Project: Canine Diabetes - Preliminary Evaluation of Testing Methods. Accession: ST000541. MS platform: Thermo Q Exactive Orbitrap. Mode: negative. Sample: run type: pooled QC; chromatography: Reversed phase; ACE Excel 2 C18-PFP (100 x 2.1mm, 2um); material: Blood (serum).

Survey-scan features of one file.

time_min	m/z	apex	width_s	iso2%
1.22	87.008	9.6e6	4	44
1.22	177.040	8.9e6	2	1
1.22	201.038	5.8e6	5	-
1.22	149.009	2.9e6	2	-
1.22	157.012	1.8e6	8	-
1.22	263.008	1.2e6	5	-
1.22	117.019	1.3e6	4	-
1.22	188.045	1.0e6	4	-
1.23	85.004	1.3e6	27	-
1.23	201.002	1.1e6	7	-
1.27	187.072	1.2e6	3	-
1.27	336.008	8.5e5	9	8
1.27	133.051	1.8e6	2	1
1.33	369.005	1.0e6	11	-
1.36	133.051	9.0e5	4	-
1.39	148.044	2.0e6	3	5
1.39	220.939	2.1e6	32	-
1.41	243.062	3.8e6	3	2
1.42	333.057	1.0e6	3	-
1.47	200.965	2.7e6	32	-
1.51	110.970	1.3e6	32	-
1.51	147.030	3.2e6	3	1
1.54	174.956	1.4e6	28	-
1.62	129.019	9.0e6	5	1
1.62	306.925	1.0e6	31	-
1.62	173.986	1.8e6	3	-
1.72	160.061	8.1e5	4	-
1.77	129.039	1.8e6	5	-
1.78	128.035	3.3e7	5	-
1.78	257.016	1.7e7	5	-
1.78	166.013	6.4e6	4	-
1.78	229.021	1.5e6	3	-
1.79	335.049	9.3e7	3	2
1.79	296.063	1.2e6	4	-
1.79	167.021	1.5e8	4	1
1.79	357.031	4.2e6	4	2
1.79	168.018	1.8e6	4	-
1.79	334.041	1.1e6	3	-
1.80	264.988	4.2e6	4	-
1.81	278.998	3.1e6	6	-
1.87	96.960	2.4e6	27	-
1.88	191.020	1.1e7	5	1
1.98	153.067	3.1e6	3	-
1.98	135.031	1.5e7	3	-
1.99	181.037	1.1e6	3	-
2.02	117.019	1.5e6	4	1
2.10	103.040	1.1e7	4	1
2.10	171.027	1.4e6	4	-
2.20	130.051	3.4e6	4	1
2.27	117.019	1.6e7	4	1
2.31	103.040	3.1e7	4	1
2.31	171.027	1.4e6	5	1
2.45	151.026	4.4e6	4	1
2.48	220.939	3.2e6	11	4
2.48	189.040	4.3e6	4	-
2.78	243.062	2.9e6	4	2
2.78	279.039	1.1e6	4	29
2.79	289.068	2.1e6	4	1
2.79	333.057	1.9e6	4	3
2.81	89.024	1.2e6	4	-
2.87	89.024	1.2e6	7	-
2.97	89.024	1.1e6	5	-
3.06	89.024	1.0e6	8	-
3.18	197.031	3.9e6	4	-
3.18	167.021	1.7e6	4	-
3.18	287.027	8.6e5	4	2
3.20	89.024	9.7e5	51	-
3.35	200.965	3.4e6	268	-
3.35	248.054	9.4e5	7	-
3.35	116.983	8.1e6	240	-
3.35	180.067	5.6e6	5	1
3.35	118.999	1.1e6	249	1
3.35	383.122	1.0e6	4	3
3.37	110.970	1.7e6	270	-
3.62	147.066	4.1e6	5	-
4.05	117.056	1.3e6	5	-
4.30	156.975	8.4e5	292	-
4.68	131.035	1.6e6	6	-
5.31	306.925	1.2e6	259	-
5.96	117.056	1.4e7	5	1
6.10	85.004	1.6e6	101	-
6.19	181.037	1.5e6	3	-
6.24	164.072	7.6e6	3	-
6.24	232.059	1.4e6	4	2
6.25	220.939	2.3e6	5	-
6.26	72.993	8.9e5	53	-
6.26	100.004	1.9e6	65	-
6.27	187.061	2.2e6	3	1
6.34	326.088	2.5e6	2	3
6.38	165.042	2.2e6	2	-
6.55	165.042	2.2e6	2	-
6.55	88.004	8.9e5	92	-
6.56	168.030	9.7e5	3	-
6.63	218.103	1.9e6	2	1
6.80	175.097	1.1e6	2	-
6.84	157.051	9.8e6	2	1
6.84	113.061	2.8e6	2	-
6.84	225.038	1.1e6	2	2
6.86	175.061	2.0e6	5	-
6.87	261.134	3.4e6	4	2
6.87	129.056	1.1e7	5	1
6.92	201.077	4.7e6	2	1
6.96	189.077	9.4e5	2	-
6.98	230.013	5.6e6	2	4
7.00	158.082	1.2e6	2	-
7.04	188.986	1.2e7	6	4
7.04	145.051	7.9e6	2	1
7.07	201.077	5.2e6	2	1
7.10	158.082	2.3e6	2	1
7.13	83.025	1.0e6	101	-
7.14	201.077	9.4e6	2	1
7.18	204.981	1.0e6	3	3
7.19	194.046	9.7e5	2	-
7.23	195.052	2.2e6	2	1
7.30	189.113	1.3e6	2	-
7.34	259.130	9.1e5	2	-
7.36	181.992	1.8e6	3	5
7.36	189.113	1.7e6	2	1
7.37	179.057	8.6e6	2	-
7.38	172.991	3.5e7	5	4
7.42	175.061	1.7e6	5	1
7.42	194.046	1.6e6	2	-
7.43	197.043	8.9e5	4	2
7.43	129.056	1.7e7	4	1
7.44	215.092	3.0e6	2	1
7.44	261.134	2.3e6	4	2
7.47	189.077	8.1e6	2	1
7.48	181.051	8.8e6	2	1
7.49	160.842	8.4e5	7	95
7.50	203.092	6.1e7	2	1
7.50	225.074	4.5e6	2	1
7.50	239.069	1.1e6	2	32
7.50	287.045	9.2e5	2	1
7.53	181.051	1.2e6	2	-
7.57	174.956	3.9e6	80	-
7.59	189.077	4.7e6	2	1
7.59	131.071	2.8e6	2	1
7.62	129.056	1.6e6	4	-
7.62	224.056	1.9e6	1	1
7.62	274.089	1.0e6	2	2
7.63	203.083	4.0e7	2	1
7.63	206.101	8.0e6	2	1
7.63	410.191	1.8e6	2	5
7.63	407.172	4.4e6	2	5
7.63	271.070	5.3e6	2	1
7.63	429.154	2.1e6	2	5
7.69	171.066	2.1e7	2	1
7.69	127.077	3.1e6	2	-
7.69	239.054	1.7e6	2	2
7.75	187.098	1.6e6	2	-
7.76	189.113	1.1e6	2	-
7.79	218.997	1.4e6	4	4
7.80	233.103	2.5e6	2	2
7.81	203.002	3.2e6	3	4
7.81	131.071	3.2e6	2	1
7.85	294.102	8.9e5	2	3
7.85	159.066	1.9e7	2	1
7.85	181.048	1.6e6	2	1
7.89	212.002	1.5e6	2	4
7.90	315.192	1.3e6	2	2
7.90	276.000	8.3e5	2	8
7.90	229.108	1.0e7	2	1
7.93	246.038	2.6e6	2	2
7.94	178.051	4.6e7	2	1
7.94	160.842	2.2e6	2	-
7.94	162.839	2.1e6	2	31
7.94	134.061	9.1e5	2	-
7.95	263.104	1.6e7	2	2
7.95	331.091	9.3e5	2	3
7.97	217.108	3.1e6	2	1
7.97	186.056	1.8e6	2	-
7.97	245.129	1.1e6	2	-
7.98	203.092	1.3e7	2	1
7.98	271.080	1.0e6	2	2
7.99	131.071	5.4e6	2	1
8.05	172.098	1.3e6	2	1
8.06	165.019	3.0e6	2	1
8.06	261.134	1.9e6	2	-
8.08	203.092	8.1e6	2	1
8.09	131.071	1.7e6	2	-
8.10	185.082	1.7e7	2	1
8.10	158.082	2.1e6	2	-
8.10	253.069	8.6e5	2	2
8.11	215.083	7.0e6	2	1
8.11	218.101	1.5e6	2	1
8.11	283.070	9.2e5	2	-
8.12	247.119	1.0e6	2	2
8.12	183.066	1.0e6	2	-
8.12	139.077	9.7e5	2	-
8.14	261.134	1.1e6	2	2
8.22	183.066	2.3e6	2	1
8.22	139.076	1.2e6	2	-
8.23	172.098	2.8e6	2	1
8.23	186.114	2.1e6	2	1
8.25	212.002	3.5e7	4	4
8.25	279.989	1.7e6	4	4
8.25	160.842	1.1e6	4	88
8.29	203.093	3.9e6	2	1
8.32	240.981	9.5e5	3	4
8.36	203.002	1.1e6	3	4
8.41	185.082	8.3e7	2	1
8.41	253.069	4.7e6	2	2
8.41	231.087	2.5e6	2	2
8.41	315.040	2.0e6	2	-
8.41	221.059	1.6e6	2	32
8.41	141.092	1.5e6	2	-
8.41	160.842	1.0e6	3	94
8.42	287.023	9.9e5	2	4
8.42	217.108	9.3e5	2	-
8.43	187.007	3.5e6	3	4
8.46	231.124	5.4e6	2	1
8.46	200.129	1.4e6	2	1
8.47	230.013	1.3e6	3	4
8.51	160.842	1.9e6	2	-
8.51	162.839	1.8e6	2	30
8.51	232.083	5.8e7	2	2
8.51	158.009	8.3e6	2	1
8.51	300.070	2.5e6	2	2
8.52	217.108	1.6e7	2	1
8.52	285.096	9.7e5	2	2
8.53	203.002	1.2e7	4	4
8.54	283.082	1.0e6	2	-
8.55	151.040	1.4e6	2	-
8.56	173.082	9.9e7	2	1
8.56	195.064	6.8e6	2	1
8.56	257.034	1.4e6	2	-
8.56	369.153	1.3e6	1	3
8.56	212.979	9.9e5	5	-
8.56	168.989	9.5e5	5	-
8.57	242.997	1.1e6	3	4
8.61	217.108	9.0e6	2	1
8.63	209.045	1.0e6	2	-
8.65	79.956	1.8e6	3	-
8.65	187.007	3.2e8	4	4
8.65	107.049	4.2e6	3	-
8.65	397.003	4.1e6	4	-
8.65	197.808	3.6e6	2	-
8.65	164.836	3.1e6	3	-
8.65	195.811	2.9e6	2	-
8.65	199.805	1.7e6	2	-
8.65	266.964	8.3e5	3	-
8.65	160.842	1.1e7	3	93
8.65	254.994	4.3e6	5	-
8.65	375.021	1.6e6	3	9
8.65	316.965	1.5e6	5	-
8.71	199.097	8.6e5	2	-
8.72	174.956	5.0e6	20	-
8.74	165.056	3.3e6	2	1
8.75	171.066	1.0e6	6	-
8.75	347.066	1.3e6	2	-
8.76	217.108	1.3e8	2	1
8.76	285.095	7.2e6	2	2
8.76	253.085	3.6e6	2	31
8.76	113.024	3.6e6	2	-
8.76	435.223	1.6e6	2	5
8.76	457.206	8.1e5	2	-
8.77	206.082	2.0e6	2	1
8.80	230.997	3.0e6	4	4
8.83	255.087	6.9e6	2	2
8.88	203.002	2.6e6	4	5
8.91	153.019	2.7e6	7	1
8.94	165.056	2.5e6	2	1
8.96	194.046	3.5e6	2	1
8.98	245.139	1.1e6	2	1
9.01	197.082	1.1e6	2	1
9.01	289.166	1.9e7	2	2
9.01	357.153	1.3e6	2	3
9.02	185.082	2.2e6	3	1
9.07	345.155	8.6e5	2	3
9.10	231.124	8.8e6	2	1
9.12	199.098	7.1e6	2	1
9.18	361.082	1.0e6	2	-
9.18	231.124	1.3e8	2	1
9.18	299.111	7.4e6	2	2
9.18	485.237	1.2e6	1	5
9.18	463.255	1.0e6	1	6
9.19	267.100	3.6e6	2	34
9.20	160.842	1.2e6	5	-
9.20	245.093	8.8e5	2	-
9.20	162.839	1.2e6	2	-
9.20	229.108	1.1e6	2	-
9.21	200.129	9.0e5	2	-
9.21	209.079	1.6e7	4	-
9.22	398.187	2.8e6	3	-
9.22	186.827	1.4e6	1	-
9.22	285.074	8.6e5	3	-
9.22	187.370	8.6e5	1	-
9.23	187.098	1.3e9	2	1
9.23	397.184	1.3e7	3	-
9.23	223.074	9.0e6	3	34
9.23	125.097	8.5e6	2	-
9.23	413.149	4.2e6	3	9
9.23	375.202	2.2e6	2	-
9.23	419.166	2.1e6	3	-
9.23	91.003	1.1e7	863	-
9.23	187.362	1.2e6	1	-
9.23	435.131	9.1e5	3	-
9.23	392.171	1.2e6	2	-
9.24	204.066	9.3e6	2	-
9.25	271.050	1.5e6	2	-
9.26	173.118	8.2e5	2	-
9.28	541.265	1.1e6	2	9
9.30	215.002	1.3e6	7	-
9.30	165.056	2.9e6	2	1
9.34	213.113	1.5e6	2	1
9.40	199.007	7.1e6	5	4
9.40	217.017	1.1e6	5	4
9.42	174.956	4.9e6	25	-
9.46	151.040	1.8e6	2	1
9.47	182.988	9.5e5	3	1
9.49	539.250	1.0e6	2	6
9.51	295.028	8.8e5	4	4
9.52	243.124	1.8e6	5	2
9.54	173.118	7.1e6	2	1
9.54	201.023	2.3e6	4	4
9.66	462.177	1.2e6	2	6
9.67	245.139	1.4e8	3	2
9.67	281.116	4.0e6	3	30
9.67	383.153	2.1e6	3	5
9.67	513.268	1.2e6	2	6
9.67	375.097	1.1e6	4	-
9.67	491.286	8.2e5	2	7
9.67	313.127	7.7e6	3	3
9.69	159.103	3.6e6	2	-
9.72	144.045	1.5e6	2	-
9.75	245.049	8.5e6	4	4
9.77	245.139	6.7e7	2	2
9.77	313.127	4.5e6	2	2
9.77	281.116	1.4e6	2	31
9.82	213.113	1.0e7	2	1
9.84	243.033	1.3e6	4	4
9.85	201.113	9.3e7	2	1
9.85	285.065	1.1e6	2	-
9.85	425.216	9.3e5	1	6
9.85	223.095	7.0e6	2	1
9.88	397.178	1.3e6	2	30
9.88	407.207	3.1e6	2	5
9.91	106.041	9.8e5	2	-
9.92	213.023	1.3e6	5	4
9.93	294.055	9.0e5	2	4
9.94	173.118	1.3e6	2	-
9.96	168.103	4.0e6	2	1
9.96	141.049	6.8e6	3	1
9.98	297.038	2.6e6	1	2
9.98	205.012	8.3e5	2	-
9.99	137.024	3.7e7	3	1
9.99	93.034	1.1e6	2	-
9.99	106.041	1.0e6	1	-
10.01	206.046	1.0e8	2	1
10.01	280.119	8.8e7	2	2
10.01	561.245	1.3e7	2	7
10.01	583.227	6.1e6	2	7
10.01	163.040	2.4e6	2	-
10.01	119.050	2.1e6	2	-
10.01	316.096	1.5e6	2	29
10.02	348.106	4.0e6	3	3
10.02	162.839	8.1e5	2	-
10.06	413.200	1.4e6	4	-
10.08	331.140	1.1e6	2	3
10.10	259.119	1.1e6	2	2
10.10	174.956	4.3e6	42	-
10.13	213.023	2.5e6	5	4
10.14	235.097	2.2e6	2	1
10.14	191.108	1.7e6	2	1
10.14	281.103	8.9e5	2	2
10.14	257.079	8.1e5	2	1
10.19	259.155	2.6e7	2	2
10.20	327.142	1.9e6	2	2
10.20	369.174	1.3e6	4	-
10.25	159.103	9.0e5	4	-
10.27	259.155	2.4e6	2	2
10.29	196.025	2.4e6	9	-
10.34	259.155	2.3e6	2	2
10.37	106.041	1.5e6	20	-
10.38	345.155	2.7e6	2	3
10.38	240.979	2.6e6	5	4
10.38	331.176	1.4e6	2	3
10.44	215.129	8.9e7	2	1
10.44	237.111	6.9e6	2	1
10.44	359.207	1.1e6	2	2
10.44	299.081	9.8e5	2	-
10.44	229.054	6.5e6	4	4
10.45	464.302	2.1e6	2	6
10.47	227.129	3.7e6	2	1
10.55	242.176	3.5e6	2	1
10.61	271.155	1.2e6	2	2
10.62	225.150	9.2e5	2	1
10.64	448.307	1.4e6	2	5
10.66	359.171	1.4e6	2	3
10.68	335.125	1.2e6	2	3
10.71	403.197	1.0e6	2	5
10.72	273.171	2.1e8	2	2
10.72	309.147	7.0e6	2	32
10.72	547.348	1.7e6	2	8
10.72	569.331	1.4e6	2	8
10.73	341.158	9.0e6	2	3
10.73	331.130	1.0e6	3	30
10.73	403.129	8.7e5	3	-
10.73	359.171	3.3e6	2	4
10.81	435.146	8.2e5	4	5
